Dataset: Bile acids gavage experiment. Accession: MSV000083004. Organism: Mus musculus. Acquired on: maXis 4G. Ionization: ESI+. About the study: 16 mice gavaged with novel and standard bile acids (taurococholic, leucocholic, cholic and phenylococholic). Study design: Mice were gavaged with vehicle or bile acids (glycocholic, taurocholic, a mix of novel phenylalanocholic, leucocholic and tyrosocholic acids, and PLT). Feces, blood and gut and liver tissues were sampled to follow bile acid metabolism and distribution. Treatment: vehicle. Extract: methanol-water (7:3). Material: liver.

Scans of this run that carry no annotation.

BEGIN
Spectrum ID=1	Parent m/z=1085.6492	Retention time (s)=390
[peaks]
(104.1092, 157);(184.0714, 192);(459.2428, 131);(496.3411, 280);(518.2682, 70);
(518.3181, 1000);(519.3241, 387);(520.3331, 331);(542.3132, 228);(544.3371, 178);
(566.3190, 137);(568.3416, 129);(590.3154, 302);(1085.6566, 176)
END

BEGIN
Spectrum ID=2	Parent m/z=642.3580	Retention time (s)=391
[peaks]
(122.0602, 62);(140.0713, 72);(152.0699, 214);(188.0904, 466);(206.1015, 109);
(220.0356, 85);(265.0075, 65);(283.0178, 274);(294.0707, 58);(339.2879, 1000);
(340.2910, 213);(361.2671, 65);(540.3030, 93);(558.3163, 241)
END

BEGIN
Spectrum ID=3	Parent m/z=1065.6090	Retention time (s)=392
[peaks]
(184.0729, 598);(185.0751, 113);(361.2710, 91);(496.3372, 1000);(497.3557, 107);
(518.3182, 401);(519.3262, 170);(520.3406, 180);(521.3434, 115);(546.3500, 228);
(568.3291, 170);(569.3584, 98);(570.3484, 109);(1063.6650, 136)
END

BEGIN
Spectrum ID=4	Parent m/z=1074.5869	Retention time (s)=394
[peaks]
(184.0727, 112);(283.2796, 51);(313.2716, 496);(314.2722, 68);(436.2803, 235);
(454.2907, 1000);(455.3028, 304);(456.3033, 58);(486.2886, 49);(496.3322, 71);
(518.3259, 105);(519.3160, 44);(544.3389, 46);(568.3289, 50)
END

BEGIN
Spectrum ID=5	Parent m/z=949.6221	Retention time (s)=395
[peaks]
(104.1083, 61);(184.0735, 111);(185.0741, 14);(478.3299, 32);(479.3297, 11);
(480.3428, 10);(496.3376, 1000);(497.2821, 18);(497.3439, 346);(498.3462, 60);
(499.3308, 14);(518.3207, 66);(519.3162, 10)
END

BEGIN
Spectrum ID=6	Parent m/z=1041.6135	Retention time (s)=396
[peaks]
(104.1084, 63);(184.0733, 79);(478.3260, 24);(496.3386, 1000);(497.3413, 253);
(498.3454, 45);(518.3212, 80);(519.3165, 36);(544.3459, 12);(546.3552, 176);
(547.3594, 48);(548.3583, 17);(599.4459, 10);(649.4478, 13)
END

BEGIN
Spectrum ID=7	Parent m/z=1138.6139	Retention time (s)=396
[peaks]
(104.1092, 103);(105.1111, 18);(184.0750, 39);(408.4567, 11);(459.2483, 32);
(478.3143, 14);(496.3371, 658);(497.3400, 205);(498.3456, 33);(518.2391, 16);
(518.3198, 1000);(519.3252, 297);(520.3221, 41);(546.3365, 11)
END

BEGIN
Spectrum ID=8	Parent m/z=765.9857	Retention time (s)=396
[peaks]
(104.1086, 279);(105.1119, 31);(184.0706, 13);(459.2492, 100);(460.2430, 26);
(461.2599, 10);(478.3254, 14);(496.3374, 67);(518.2270, 20);(518.3188, 1000);
(519.3237, 303);(520.3293, 62);(625.5272, 12);(763.5164, 11)
END

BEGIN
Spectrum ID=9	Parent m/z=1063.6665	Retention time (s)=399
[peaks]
(104.1073, 300);(184.0755, 94);(496.3380, 458);(497.3317, 102);(509.2702, 60);
(518.3189, 1000);(519.3254, 257);(522.3499, 111);(544.3374, 144);(545.3429, 50);
(546.3559, 65);(568.3303, 419);(569.3372, 102);(570.3453, 49)
END

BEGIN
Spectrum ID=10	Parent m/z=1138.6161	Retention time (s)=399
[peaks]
(104.1076, 155);(184.0722, 96);(185.0780, 34);(459.2462, 68);(496.3375, 145);
(497.3383, 49);(518.3220, 1000);(519.3244, 306);(520.3264, 114);(522.3547, 213);
(523.3585, 52);(544.3309, 25);(546.3481, 31);(568.3386, 89)
END

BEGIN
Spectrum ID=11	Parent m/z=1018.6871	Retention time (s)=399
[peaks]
(104.1079, 133);(184.0731, 782);(185.0798, 50);(459.2429, 80);(460.2501, 77);
(496.3388, 1000);(497.3362, 210);(518.3190, 363);(519.3270, 222);(522.3557, 655);
(523.3563, 255);(544.3406, 103);(1015.6617, 50);(1018.6837, 215)
END

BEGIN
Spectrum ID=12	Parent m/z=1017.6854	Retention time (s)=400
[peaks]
(104.1075, 267);(184.0719, 898);(185.0738, 75);(496.3362, 1000);(497.3403, 246);
(498.3427, 107);(518.3164, 453);(519.3235, 213);(522.3535, 921);(523.3523, 295);
(524.3571, 104);(544.3359, 117);(1014.6612, 84);(1017.6853, 337)
END

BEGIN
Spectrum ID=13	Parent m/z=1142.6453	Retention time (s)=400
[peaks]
(104.1077, 105);(184.0729, 653);(185.0818, 30);(496.3364, 82);(504.2790, 33);
(518.3193, 477);(519.2795, 36);(519.3284, 133);(522.3528, 1000);(523.3558, 234);
(524.3582, 86);(544.3313, 151);(546.3516, 34);(568.3251, 30)
END

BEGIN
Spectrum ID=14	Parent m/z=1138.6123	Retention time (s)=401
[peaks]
(104.1082, 97);(184.0730, 201);(459.2542, 54);(496.3365, 78);(518.3231, 1000);
(519.3224, 269);(520.3284, 55);(521.3229, 49);(522.3488, 374);(523.3552, 138);
(544.3348, 168);(545.3292, 46);(546.3459, 70);(568.3482, 48)
END

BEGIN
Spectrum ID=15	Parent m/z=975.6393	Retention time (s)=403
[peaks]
(86.1007, 56);(104.1070, 194);(135.0006, 57);(184.0718, 162);(207.1029, 50);
(430.1854, 67);(480.3146, 74);(481.3138, 52);(496.3403, 1000);(497.3395, 197);
(518.3178, 129);(524.2696, 66);(544.3373, 200);(545.3434, 87)
END

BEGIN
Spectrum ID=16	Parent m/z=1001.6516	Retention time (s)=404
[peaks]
(104.1068, 74);(184.0731, 98);(459.2390, 28);(482.3676, 36);(485.2603, 38);
(504.3411, 32);(518.3282, 29);(519.3234, 30);(522.3551, 1000);(523.3596, 359);
(524.3605, 54);(544.3358, 139);(545.3543, 25);(999.5175, 18)
END

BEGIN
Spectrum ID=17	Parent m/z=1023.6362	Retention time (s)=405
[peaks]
(104.1071, 369);(184.0695, 130);(485.2634, 92);(486.2769, 101);(496.3113, 67);
(498.3526, 50);(518.3151, 54);(522.3538, 279);(523.3542, 101);(524.3615, 73);
(543.3328, 71);(544.3331, 1000);(545.3354, 302);(546.3461, 78)
END

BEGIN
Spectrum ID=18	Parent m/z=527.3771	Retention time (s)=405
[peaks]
(86.0982, 48);(104.1073, 253);(105.1113, 56);(106.1125, 64);(125.0002, 34);
(184.0730, 1000);(185.0760, 492);(186.0758, 290);(187.0838, 47);(258.1093, 31);
(341.2966, 31);(506.3544, 31);(524.3699, 43);(525.3577, 29)
END

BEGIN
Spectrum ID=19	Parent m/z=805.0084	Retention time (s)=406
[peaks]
(104.1073, 222);(105.1119, 16);(184.0706, 71);(485.2669, 95);(486.2786, 22);
(522.3485, 41);(523.3494, 13);(544.2387, 20);(544.3345, 1000);(545.2637, 18);
(545.3383, 261);(546.3386, 37);(568.3276, 13);(802.0098, 16)
END

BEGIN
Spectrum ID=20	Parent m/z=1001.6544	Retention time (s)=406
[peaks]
(104.1085, 130);(184.0342, 22);(184.0704, 109);(403.1295, 21);(482.3582, 40);
(504.3413, 28);(518.3082, 22);(522.3537, 1000);(523.3581, 233);(524.3593, 35);
(525.3356, 22);(544.3331, 231);(545.3351, 79);(612.3004, 21)
END

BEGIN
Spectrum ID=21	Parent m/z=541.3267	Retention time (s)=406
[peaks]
(86.0976, 20);(104.1073, 407);(146.9814, 56);(184.0721, 21);(339.2846, 32);
(485.2610, 1000);(486.2652, 94)
END

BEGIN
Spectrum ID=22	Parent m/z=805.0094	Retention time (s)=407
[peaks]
(86.0990, 22);(104.1085, 217);(184.0724, 123);(276.1717, 19);(485.2770, 64);
(486.2693, 25);(522.3514, 30);(544.2691, 43);(544.3319, 1000);(545.2592, 23);
(545.3354, 233);(546.3415, 89);(642.2126, 18);(670.3362, 18)
END

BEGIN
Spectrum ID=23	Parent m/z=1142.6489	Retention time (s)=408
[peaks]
(104.1024, 49);(106.0497, 30);(184.0723, 53);(267.1211, 33);(520.2619, 35);
(522.2538, 24);(522.3513, 1000);(523.3578, 301);(524.3580, 29);(544.3389, 364);
(545.3430, 84);(549.3306, 26);(656.3662, 24);(1060.6351, 26)
END

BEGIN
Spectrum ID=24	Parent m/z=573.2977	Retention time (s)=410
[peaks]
(91.0452, 81);(98.9853, 175);(104.1097, 259);(117.0667, 105);(135.0095, 113);
(143.0840, 126);(146.9824, 114);(155.0112, 108);(173.0258, 86);(184.0714, 896);
(227.1737, 113);(313.2736, 1000);(314.2759, 246);(315.2772, 84)
END

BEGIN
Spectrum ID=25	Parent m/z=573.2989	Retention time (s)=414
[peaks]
(81.0723, 52);(83.0893, 67);(86.0991, 68);(95.0867, 60);(98.9826, 50);
(104.1090, 53);(105.0684, 79);(155.0105, 258);(173.0215, 61);(184.0731, 629);
(239.2296, 59);(295.2433, 55);(313.2695, 1000);(314.2767, 189)
END

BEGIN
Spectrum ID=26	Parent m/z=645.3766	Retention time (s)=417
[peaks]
(122.0603, 103);(134.0602, 82);(140.0707, 84);(152.0693, 228);(188.0910, 487);
(206.1006, 109);(283.0191, 139);(294.0723, 84);(341.3015, 1000);(342.3076, 294);
(463.2119, 83);(542.3193, 96);(560.3358, 228);(561.3342, 110)
END

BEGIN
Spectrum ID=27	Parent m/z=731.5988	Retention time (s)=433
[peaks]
(135.0048, 114);(169.1901, 70);(184.0716, 1000);(185.0741, 145);(186.0644, 92);
(187.1431, 46);(198.0836, 48);(289.3344, 51);(339.2859, 97);(340.2744, 48);
(375.2600, 63);(437.2000, 45)
END

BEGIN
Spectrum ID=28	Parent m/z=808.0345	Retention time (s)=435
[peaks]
(104.1090, 199);(135.0045, 20);(172.1004, 16);(184.0726, 224);(487.2713, 88);
(524.3806, 28);(546.3515, 1000);(547.3554, 271);(548.3555, 87);(645.0583, 16);
(716.9657, 17)
END

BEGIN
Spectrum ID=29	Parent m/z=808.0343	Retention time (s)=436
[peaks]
(104.1094, 176);(120.0827, 32);(184.0717, 411);(487.2787, 62);(488.2732, 30);
(524.3580, 35);(546.3519, 1000);(547.3168, 62);(547.3516, 237);(548.3536, 73);
(659.3690, 31)
END

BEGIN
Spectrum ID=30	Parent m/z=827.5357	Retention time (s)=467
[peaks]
(184.0733, 385);(247.0237, 52);(338.9614, 50);(392.1699, 50);(425.2078, 114);
(425.2662, 1000);(426.2062, 70);(426.2615, 137);(429.1771, 53);(451.0017, 53);
(481.4012, 54);(487.0926, 58);(519.3135, 54);(599.1191, 59)
END

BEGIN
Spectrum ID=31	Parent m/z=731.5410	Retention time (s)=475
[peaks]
(184.0736, 413);(185.0726, 34);(265.2571, 11);(270.9865, 11);(339.2834, 41);
(340.2876, 24);(377.2649, 1000);(378.2659, 281);(379.2777, 29);(381.1617, 22)
END

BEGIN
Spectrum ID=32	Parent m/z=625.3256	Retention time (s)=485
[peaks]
(176.9938, 224);(181.0833, 82);(203.0462, 208);(265.0061, 256);(266.0063, 102);
(283.0157, 978);(341.3031, 734);(342.3045, 276);(357.0471, 114);(443.2502, 624);
(461.2605, 202);(622.0219, 1000);(623.0378, 191);(623.3124, 613)
END

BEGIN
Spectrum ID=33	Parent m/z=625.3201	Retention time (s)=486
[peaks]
(176.9918, 139);(195.0052, 125);(203.0515, 88);(265.0041, 265);(283.0168, 1000);
(341.3014, 342);(342.3188, 84);(357.0491, 81);(443.2511, 410);(461.2690, 103);
(539.9928, 202);(622.0339, 488);(623.0335, 256);(623.3179, 430)
END

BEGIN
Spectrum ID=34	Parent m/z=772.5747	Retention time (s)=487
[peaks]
(101.0678, 75);(123.0404, 72);(164.0101, 70);(168.0640, 65);(184.0724, 1000);
(263.1639, 47);(320.0896, 47);(325.1387, 48);(338.1483, 56);(385.2722, 111);
(390.2684, 51);(547.4298, 52);(629.5391, 118);(727.4647, 70)
END

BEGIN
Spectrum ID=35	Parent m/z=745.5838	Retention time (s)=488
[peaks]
(133.0822, 80);(138.1299, 67);(146.9777, 47);(147.1205, 49);(181.0745, 47);
(184.0731, 1000);(191.1758, 60);(195.1199, 62);(315.2674, 56);(379.2289, 53);
(385.2695, 135);(414.9572, 51);(579.1530, 47);(603.5392, 133)
END

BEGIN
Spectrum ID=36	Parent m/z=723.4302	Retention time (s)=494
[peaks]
(86.0987, 37);(120.9685, 33);(146.9801, 33);(164.0137, 42);(184.0711, 396);
(253.1417, 31);(373.1624, 50);(373.2088, 1000);(374.2145, 180);(398.2632, 43);
(542.4944, 69);(543.4958, 33);(681.4908, 35);(723.4330, 43)
END

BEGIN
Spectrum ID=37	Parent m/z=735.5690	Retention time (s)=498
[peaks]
(117.0721, 16);(161.1021, 18);(181.0843, 23);(184.0725, 1000);(185.0695, 52);
(186.0745, 16);(277.1317, 18);(349.2054, 56);(357.1527, 18);(379.2787, 825);
(380.2832, 254);(381.2868, 37);(429.1555, 19);(592.3115, 16)
END

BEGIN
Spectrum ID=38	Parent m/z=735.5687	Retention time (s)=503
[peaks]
(184.0724, 353);(185.0778, 39);(193.0901, 10);(379.2128, 11);(379.2789, 1000);
(380.2797, 237);(381.2885, 36);(597.4884, 15)
END

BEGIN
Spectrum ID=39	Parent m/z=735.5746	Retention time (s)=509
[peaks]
(99.0773, 25);(133.0898, 41);(160.1404, 26);(163.0706, 28);(176.9612, 30);
(184.0732, 1000);(185.0774, 151);(195.1001, 28);(213.1058, 44);(246.2441, 38);
(379.2779, 280);(380.2794, 64);(395.2780, 27);(465.2323, 25)
END

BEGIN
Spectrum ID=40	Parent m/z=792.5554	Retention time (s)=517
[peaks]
(103.0815, 73);(146.9844, 114);(177.1123, 67);(184.0716, 1000);(185.0732, 114);
(186.0803, 62);(187.0798, 65);(235.1458, 83);(351.2242, 56);(651.5307, 135);
(652.5381, 57);(736.4890, 62);(749.5123, 60);(790.5587, 59)
END

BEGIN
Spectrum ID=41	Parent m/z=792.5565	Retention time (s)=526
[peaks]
(133.0855, 44);(146.9809, 296);(180.1046, 43);(184.0727, 1000);(185.0750, 124);
(186.0745, 45);(279.2640, 84);(607.4645, 48);(607.5155, 47);(611.4976, 42);
(651.5342, 92);(731.5034, 217);(732.4908, 93);(790.5654, 151)
END

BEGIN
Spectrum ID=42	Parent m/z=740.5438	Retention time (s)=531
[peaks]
(133.0820, 104);(146.9868, 117);(147.1149, 102);(164.0126, 82);(184.0723, 1000);
(239.2487, 77);(271.1464, 112);(313.2760, 234);(535.5052, 95);(598.4931, 77);
(599.4920, 138);(601.5268, 109);(681.4833, 109);(740.5421, 203)
END

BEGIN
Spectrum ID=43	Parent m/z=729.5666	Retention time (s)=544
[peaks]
(89.0611, 46);(136.1191, 46);(178.1165, 71);(181.0846, 73);(184.0726, 1000);
(185.0734, 46);(191.1286, 58);(270.9792, 63);(297.1969, 50);(339.2873, 212);
(365.2835, 48);(365.3036, 54);(385.2340, 124);(390.2841, 50)
END

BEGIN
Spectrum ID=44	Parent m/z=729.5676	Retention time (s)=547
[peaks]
(123.0442, 44);(133.0794, 44);(144.0778, 72);(184.0719, 1000);(185.0841, 102);
(192.1315, 84);(205.1463, 44);(292.3014, 46);(308.2986, 48);(339.2859, 405);
(365.3091, 66);(587.5339, 50);(592.5284, 45);(726.5527, 52)
END

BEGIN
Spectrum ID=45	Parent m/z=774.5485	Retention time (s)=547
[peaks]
(87.0454, 67);(109.0795, 85);(133.0834, 95);(164.0044, 93);(177.1089, 61);
(184.0722, 1000);(187.1129, 69);(191.1288, 112);(199.0863, 65);(226.9583, 73);
(257.1219, 61);(270.2398, 120);(385.2836, 105);(595.4727, 94)
END

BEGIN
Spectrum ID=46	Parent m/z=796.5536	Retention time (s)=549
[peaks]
(101.0590, 81);(131.1116, 61);(133.0850, 175);(142.9437, 71);(146.9760, 85);
(147.1038, 92);(184.0721, 1000);(191.1252, 106);(222.1555, 62);(263.1913, 69);
(329.1921, 60);(434.2693, 61);(577.5112, 67);(627.3718, 63)
END

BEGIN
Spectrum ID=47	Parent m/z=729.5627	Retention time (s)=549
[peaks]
(121.1024, 80);(135.0015, 75);(184.0726, 1000);(197.0882, 61);(213.1541, 55);
(243.1230, 60);(250.1567, 57);(339.2897, 373);(340.2722, 68);(365.3080, 134);
(543.2369, 56);(543.5002, 62);(667.4937, 75);(668.5071, 69)
END

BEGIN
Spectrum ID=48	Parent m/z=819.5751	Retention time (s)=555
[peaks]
(89.0608, 61);(133.0872, 119);(135.1217, 57);(146.9777, 73);(147.0890, 65);
(177.1117, 78);(184.0733, 1000);(185.0748, 250);(191.1290, 85);(270.9764, 73);
(389.2109, 62);(443.3161, 70);(756.5334, 83);(769.4797, 57)
END

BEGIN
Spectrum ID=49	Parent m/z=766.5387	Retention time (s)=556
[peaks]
(120.9652, 105);(164.0049, 235);(184.0725, 1000);(185.0774, 174);(191.1276, 75);
(244.9831, 65);(623.4932, 121);(624.5071, 89);(625.5147, 222);(626.5161, 101);
(627.5487, 93);(629.5751, 64);(707.5209, 71);(764.5394, 128)
END

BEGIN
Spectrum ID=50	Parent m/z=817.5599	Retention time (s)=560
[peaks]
(101.0620, 113);(133.0891, 75);(134.9969, 77);(144.0783, 69);(177.1140, 95);
(184.0723, 1000);(185.0766, 115);(191.1203, 94);(247.8250, 78);(543.3090, 62);
(745.4619, 65);(782.5485, 59);(814.5535, 82);(814.6871, 98)
END

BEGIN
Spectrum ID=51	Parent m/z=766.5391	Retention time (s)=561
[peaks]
(103.0769, 67);(120.9687, 163);(133.0840, 75);(135.0000, 67);(145.1201, 85);
(164.0098, 241);(167.9804, 62);(184.0723, 1000);(185.0713, 68);(186.0793, 71);
(341.2982, 72);(625.4949, 59);(626.5290, 115);(721.5072, 59)
END

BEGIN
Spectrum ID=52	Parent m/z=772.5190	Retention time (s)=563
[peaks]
(131.0805, 62);(177.1097, 133);(184.0737, 1000);(185.0809, 179);(191.1215, 82);
(216.1311, 82);(235.1629, 56);(247.1438, 56);(249.1521, 64);(333.2361, 60);
(354.2569, 65);(385.2657, 80);(629.5372, 159);(772.5280, 125)
END

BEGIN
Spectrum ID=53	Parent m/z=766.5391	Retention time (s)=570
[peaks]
(131.0902, 61);(151.1473, 75);(161.1156, 92);(164.0090, 183);(184.0735, 1000);
(186.0739, 112);(191.1057, 68);(199.0856, 69);(201.1617, 69);(339.2852, 61);
(623.4998, 179);(624.5032, 78);(625.5148, 98);(626.5113, 94)
END

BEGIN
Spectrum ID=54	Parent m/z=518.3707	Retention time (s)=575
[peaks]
(134.9986, 145);(173.0301, 48);(237.1029, 54);(249.0661, 46);(291.1048, 47);
(305.1303, 163);(306.1250, 57);(317.0934, 52);(361.1874, 1000);(361.2445, 50);
(362.1999, 226);(363.1993, 54);(417.2546, 281);(418.2596, 151)
END

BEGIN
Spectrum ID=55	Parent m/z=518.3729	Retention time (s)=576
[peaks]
(111.1150, 35);(135.0053, 74);(161.0945, 38);(249.0610, 112);(255.1177, 35);
(305.1305, 289);(306.1296, 58);(361.1895, 1000);(362.1898, 258);(363.1935, 62);
(417.2523, 277);(418.2578, 68);(473.3167, 133);(474.3174, 54)
END

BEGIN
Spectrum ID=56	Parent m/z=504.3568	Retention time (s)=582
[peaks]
(97.0663, 42);(135.0050, 56);(147.1149, 56);(160.0291, 46);(235.0506, 340);
(236.0463, 61);(291.1116, 1000);(292.1190, 165);(319.1029, 47);(347.1727, 868);
(348.1748, 157);(349.1891, 56);(375.1687, 37);(403.2357, 80)
END

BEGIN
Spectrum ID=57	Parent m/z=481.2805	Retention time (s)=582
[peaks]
(135.0007, 43);(153.0919, 60);(195.0968, 46);(226.2278, 41);(235.0967, 42);
(272.1885, 46);(276.1341, 41);(292.1159, 101);(349.2041, 51);(481.2818, 1000)
END

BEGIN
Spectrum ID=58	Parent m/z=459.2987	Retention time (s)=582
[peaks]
(95.0507, 47);(95.0865, 62);(137.1309, 46);(141.0116, 62);(147.1154, 93);
(162.0513, 54);(233.0925, 44);(235.0514, 1000);(236.0501, 112);(283.2909, 62);
(291.1111, 775);(292.1160, 110);(347.1730, 411);(348.1767, 146)
END

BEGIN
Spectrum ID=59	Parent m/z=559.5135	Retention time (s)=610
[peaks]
(90.9723, 30);(123.1174, 29);(135.0038, 84);(158.9616, 39);(177.1323, 21);
(196.0993, 25);(207.1036, 20);(217.0031, 20);(226.9504, 42);(247.0110, 38);
(275.2043, 22);(286.0425, 21);(356.1654, 22);(559.5119, 1000)
END

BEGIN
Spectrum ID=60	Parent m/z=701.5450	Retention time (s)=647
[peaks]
(101.0641, 86);(165.0899, 113);(214.1474, 74);(226.9479, 179);(273.0334, 67);
(279.1533, 65);(295.1505, 106);(314.9938, 106);(333.1981, 1000);(334.2017, 195);
(335.2211, 138);(370.3503, 70);(699.3641, 108);(701.5415, 450)
END

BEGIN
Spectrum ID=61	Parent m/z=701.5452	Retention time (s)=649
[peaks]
(107.0869, 60);(135.0049, 67);(153.0925, 81);(226.9499, 291);(239.0204, 70);
(333.1992, 1000);(334.2109, 336);(335.2173, 238);(355.2791, 65);(358.0455, 93);
(362.9252, 83);(517.4163, 60);(699.6603, 99);(701.5474, 501)
END

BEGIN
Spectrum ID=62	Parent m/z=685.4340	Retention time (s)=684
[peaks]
(135.0171, 94);(155.0690, 59);(163.0502, 62);(181.0856, 62);(215.0649, 88);
(268.1258, 60);(274.2621, 63);(295.1777, 67);(311.1808, 59);(436.1273, 61);
(454.8109, 59);(617.5129, 113);(628.3665, 63);(685.4329, 1000)
END

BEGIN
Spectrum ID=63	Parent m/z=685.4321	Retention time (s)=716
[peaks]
(123.0461, 111);(133.0830, 76);(134.9994, 79);(177.0072, 81);(193.0832, 107);
(226.9560, 94);(269.1369, 66);(295.1497, 89);(353.2872, 72);(367.1685, 67);
(371.2216, 67);(399.1902, 69);(683.4297, 68);(685.4320, 1000)
END

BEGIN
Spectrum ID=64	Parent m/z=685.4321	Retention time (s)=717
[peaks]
(135.0018, 157);(177.0790, 47);(189.0511, 64);(195.0967, 67);(203.1415, 47);
(244.0200, 47);(270.9721, 60);(309.1700, 47);(311.1418, 83);(325.1519, 87);
(345.1702, 48);(369.1263, 47);(575.2444, 59);(685.4319, 1000)
END

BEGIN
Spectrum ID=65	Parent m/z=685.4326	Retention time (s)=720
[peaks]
(121.0578, 11);(158.9581, 17);(195.1060, 17);(213.1082, 12);(237.1055, 12);
(308.1512, 14);(310.1715, 18);(327.1508, 11);(329.1604, 11);(335.0980, 12);
(353.1512, 16);(353.1948, 13);(399.2166, 12);(685.4307, 1000)
END

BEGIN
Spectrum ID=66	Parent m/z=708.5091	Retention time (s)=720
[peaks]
(323.1472, 104);(439.1993, 190);(440.1983, 90);(495.2610, 780);(496.2661, 153);
(551.3246, 986);(552.3267, 509);(607.3865, 1000);(608.3895, 278);(609.3950, 78);
(663.4513, 554);(664.4544, 324);(665.4648, 75);(708.5034, 68)
END

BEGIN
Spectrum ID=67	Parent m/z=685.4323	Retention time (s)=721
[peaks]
(123.0423, 7);(158.9617, 6);(209.0823, 9);(226.9505, 5);(496.2628, 6);
(553.3307, 6);(665.4497, 9);(683.4161, 5);(685.4319, 1000)
END

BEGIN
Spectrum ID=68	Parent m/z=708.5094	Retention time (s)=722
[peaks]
(135.0003, 25);(439.2061, 87);(495.2636, 722);(496.2676, 277);(497.2792, 42);
(551.3257, 1000);(552.3280, 406);(553.3340, 97);(607.3886, 976);(608.3917, 360);
(609.4004, 71);(663.4532, 576);(664.4545, 248);(665.4560, 55)
END

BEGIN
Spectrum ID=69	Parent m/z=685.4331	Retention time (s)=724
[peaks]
(685.4332, 1000)
END

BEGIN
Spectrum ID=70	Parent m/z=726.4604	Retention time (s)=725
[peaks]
(685.4327, 1000);(686.4348, 446);(687.4388, 102);(688.4439, 17)
END

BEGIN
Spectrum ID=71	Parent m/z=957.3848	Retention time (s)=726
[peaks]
(161.0094, 48);(226.9499, 790);(291.1225, 67);(293.1374, 145);(293.1814, 68);
(294.1411, 82);(294.9364, 259);(295.1124, 124);(295.1493, 1000);(296.1460, 85);
(297.1324, 69);(297.1679, 121);(604.1555, 60);(685.4314, 116)
END

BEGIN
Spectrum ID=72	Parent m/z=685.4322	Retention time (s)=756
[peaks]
(161.0143, 43);(207.1433, 42);(211.0973, 40);(221.0869, 53);(237.1166, 52);
(279.0159, 40);(325.1333, 45);(344.1489, 44);(346.9515, 50);(413.2323, 51);
(504.2458, 55);(615.4954, 42);(616.5012, 50);(685.4349, 1000)
END

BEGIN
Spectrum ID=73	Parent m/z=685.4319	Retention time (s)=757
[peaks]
(123.0379, 58);(135.0023, 111);(159.0009, 55);(175.0016, 62);(179.0612, 59);
(181.0877, 106);(187.0327, 64);(259.0924, 62);(295.1503, 103);(327.1398, 52);
(340.1468, 56);(367.1816, 60);(683.6434, 60);(685.4324, 1000)
END

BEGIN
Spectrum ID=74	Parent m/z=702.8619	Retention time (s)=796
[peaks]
(90.9766, 19);(158.9635, 196);(166.1700, 16);(184.0700, 31);(198.1086, 16);
(200.9517, 15);(226.9489, 1000);(227.9518, 27);(294.9381, 51);(310.9202, 19);
(362.9230, 208);(430.9119, 128);(476.8724, 14);(563.5444, 21)
END

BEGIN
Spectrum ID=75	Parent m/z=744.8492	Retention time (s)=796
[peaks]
(158.9623, 161);(174.9460, 64);(184.0738, 108);(200.9487, 1000);(226.9497, 366);
(270.9686, 42);(336.8786, 45);(336.9219, 723);(337.9284, 42);(378.9152, 50);
(404.9098, 218);(469.2383, 45);(472.8878, 113);(540.8924, 40)
END

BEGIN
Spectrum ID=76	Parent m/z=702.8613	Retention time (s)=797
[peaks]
(90.9784, 24);(158.9644, 128);(184.0728, 43);(200.9527, 40);(226.9496, 1000);
(227.9551, 29);(268.1137, 12);(277.8843, 12);(294.9339, 43);(337.2701, 15);
(359.8927, 12);(362.9253, 102);(430.9118, 89);(454.8572, 12)
END
